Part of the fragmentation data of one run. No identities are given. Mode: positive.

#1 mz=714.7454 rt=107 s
  122.925 (93)
  190.912 (44)
  206.886 (32)
  242.926 (8)
  258.900 (70)
  274.874 (100)
  290.848 (11)
  342.862 (9)
  394.875 (4)
  410.849 (7)

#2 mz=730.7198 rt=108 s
  122.925 (59)
  190.912 (27)
  206.886 (34)
  258.900 (27)
  274.873 (100)
  290.848 (22)
  342.862 (4)
  410.851 (5)
  426.825 (5)
  547.063 (4)

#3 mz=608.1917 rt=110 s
  90.056 (1)
  104.071 (3)
  134.033 (18)
  266.075 (100)
  365.106 (77)

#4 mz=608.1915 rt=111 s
  134.033 (12)
  152.057 (10)
  228.057 (2)
  243.725 (2)
  266.075 (81)
  281.071 (2)
  362.101 (5)
  365.106 (100)
  428.090 (2)
  562.932 (2)

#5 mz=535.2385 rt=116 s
  203.052 (3)
  239.909 (1)
  309.087 (3)
  343.656 (1)
  355.173 (10)
  357.189 (59)
  363.092 (1)
  403.105 (1)
  473.397 (1)
  535.238 (100)

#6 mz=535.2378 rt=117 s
  203.054 (4)
  333.850 (8)
  355.174 (12)
  357.188 (60)
  361.141 (3)
  363.091 (3)
  373.127 (8)
  421.290 (4)
  467.394 (3)
  535.238 (100)

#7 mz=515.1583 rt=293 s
  265.088 (9)
  267.104 (100)
  283.100 (10)
  285.114 (21)
  289.053 (3)
  309.114 (3)
  333.780 (4)
  429.157 (38)
  471.165 (11)
  515.155 (11)

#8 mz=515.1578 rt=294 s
  265.090 (6)
  267.105 (100)
  283.099 (14)
  285.114 (22)
  333.756 (4)
  333.794 (7)
  333.850 (4)
  429.158 (45)
  471.171 (10)
  515.157 (8)

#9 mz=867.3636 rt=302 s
  333.807 (18)
  561.256 (100)
  579.265 (13)
  597.282 (13)
  623.254 (12)
  641.267 (12)
  767.301 (24)
  803.319 (26)
  821.330 (63)
  839.336 (44)

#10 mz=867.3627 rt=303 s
  543.245 (13)
  561.256 (100)
  579.266 (22)
  605.248 (10)
  641.270 (13)
  767.298 (26)
  785.318 (12)
  803.317 (24)
  821.332 (70)
  839.341 (32)

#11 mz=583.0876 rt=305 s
  325.001 (10)
  343.013 (18)
  361.023 (100)
  379.034 (24)
  385.023 (18)
  403.034 (26)
  413.019 (7)
  431.029 (7)
  519.045 (11)
  537.056 (25)

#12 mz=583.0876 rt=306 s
  325.002 (8)
  343.012 (17)
  361.023 (100)
  379.034 (25)
  385.023 (17)
  403.034 (22)
  413.019 (5)
  431.027 (6)
  519.046 (10)
  537.055 (19)

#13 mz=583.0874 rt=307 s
  325.004 (7)
  343.013 (20)
  361.023 (100)
  379.034 (23)
  385.024 (19)
  403.034 (19)
  413.019 (6)
  431.029 (5)
  519.044 (9)
  537.056 (19)

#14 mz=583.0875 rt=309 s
  325.002 (9)
  343.012 (16)
  361.023 (100)
  379.035 (26)
  385.023 (14)
  403.034 (25)
  413.019 (7)
  431.029 (8)
  519.044 (13)
  537.056 (22)

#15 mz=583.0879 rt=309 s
  325.002 (8)
  343.013 (16)
  361.023 (100)
  379.034 (25)
  385.024 (17)
  403.035 (24)
  413.018 (6)
  459.026 (6)
  519.044 (11)
  537.055 (21)

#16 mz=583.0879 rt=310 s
  325.002 (7)
  343.013 (14)
  361.023 (100)
  379.034 (23)
  385.023 (17)
  403.033 (21)
  413.018 (5)
  431.028 (6)
  519.045 (11)
  537.057 (23)

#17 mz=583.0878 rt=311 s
  325.000 (9)
  343.013 (16)
  361.023 (100)
  379.034 (24)
  385.023 (20)
  403.034 (23)
  413.016 (6)
  431.029 (5)
  519.043 (11)
  537.056 (19)

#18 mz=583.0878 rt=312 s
  325.002 (9)
  343.013 (15)
  361.023 (100)
  379.034 (28)
  384.040 (5)
  385.023 (16)
  403.034 (28)
  431.030 (5)
  519.044 (14)
  537.055 (23)

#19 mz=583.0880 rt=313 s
  325.000 (10)
  343.014 (17)
  361.023 (100)
  379.034 (27)
  384.039 (5)
  385.023 (15)
  403.034 (25)
  413.021 (6)
  519.045 (11)
  537.057 (22)

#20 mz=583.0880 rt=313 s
  325.004 (8)
  343.013 (17)
  361.024 (100)
  379.034 (27)
  385.024 (15)
  403.034 (22)
  413.019 (6)
  431.028 (6)
  519.045 (11)
  537.056 (26)

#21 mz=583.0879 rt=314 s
  325.004 (8)
  343.011 (22)
  361.023 (100)
  379.034 (29)
  385.023 (22)
  403.034 (26)
  413.018 (10)
  431.027 (5)
  519.045 (12)
  537.055 (27)

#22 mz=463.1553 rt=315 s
  287.055 (100)
  463.158 (13)

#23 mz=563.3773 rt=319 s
  177.088 (92)
  193.120 (14)
  207.099 (100)
  223.131 (44)
  253.141 (67)
  283.152 (26)
  329.191 (12)
  333.788 (14)
  333.827 (6)
  369.225 (10)

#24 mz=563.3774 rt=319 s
  177.088 (85)
  207.099 (100)
  223.130 (38)
  253.141 (55)
  271.054 (6)
  283.152 (20)
  329.193 (16)
  333.785 (9)
  333.828 (11)
  369.224 (5)

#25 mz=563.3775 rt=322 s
  177.089 (89)
  193.119 (12)
  207.099 (100)
  223.130 (46)
  253.141 (76)
  283.152 (22)
  329.192 (23)
  333.810 (17)
  421.202 (6)
  550.670 (6)

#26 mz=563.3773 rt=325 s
  177.088 (97)
  193.120 (15)
  207.099 (100)
  223.130 (58)
  253.141 (78)
  283.152 (23)
  329.192 (18)
  333.782 (8)
  333.820 (10)
  369.223 (6)

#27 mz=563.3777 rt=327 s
  177.088 (94)
  193.120 (10)
  207.099 (100)
  223.131 (46)
  253.141 (68)
  283.151 (30)
  329.193 (15)
  333.771 (7)
  333.812 (10)
  369.225 (7)

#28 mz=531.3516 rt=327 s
  177.088 (35)
  193.120 (7)
  207.099 (15)
  223.130 (20)
  253.141 (11)
  333.767 (7)
  333.810 (10)
  433.406 (4)
  487.215 (8)
  531.351 (100)

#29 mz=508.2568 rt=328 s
  105.076 (3)
  136.062 (7)
  216.979 (6)
  234.990 (8)
  237.019 (3)
  302.982 (5)
  333.790 (11)
  354.793 (3)
  381.066 (15)
  508.257 (100)

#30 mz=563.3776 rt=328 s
  131.107 (5)
  177.089 (100)
  193.120 (14)
  207.099 (91)
  223.130 (58)
  253.141 (65)
  283.151 (24)
  301.162 (4)
  329.193 (17)
  369.225 (6)

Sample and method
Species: Melissa officinalis
Instrument: Orbitrap Fusion
Material: leaf
Setting: botanical garden, adult live plants
Data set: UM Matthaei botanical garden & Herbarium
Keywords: Plant peptides
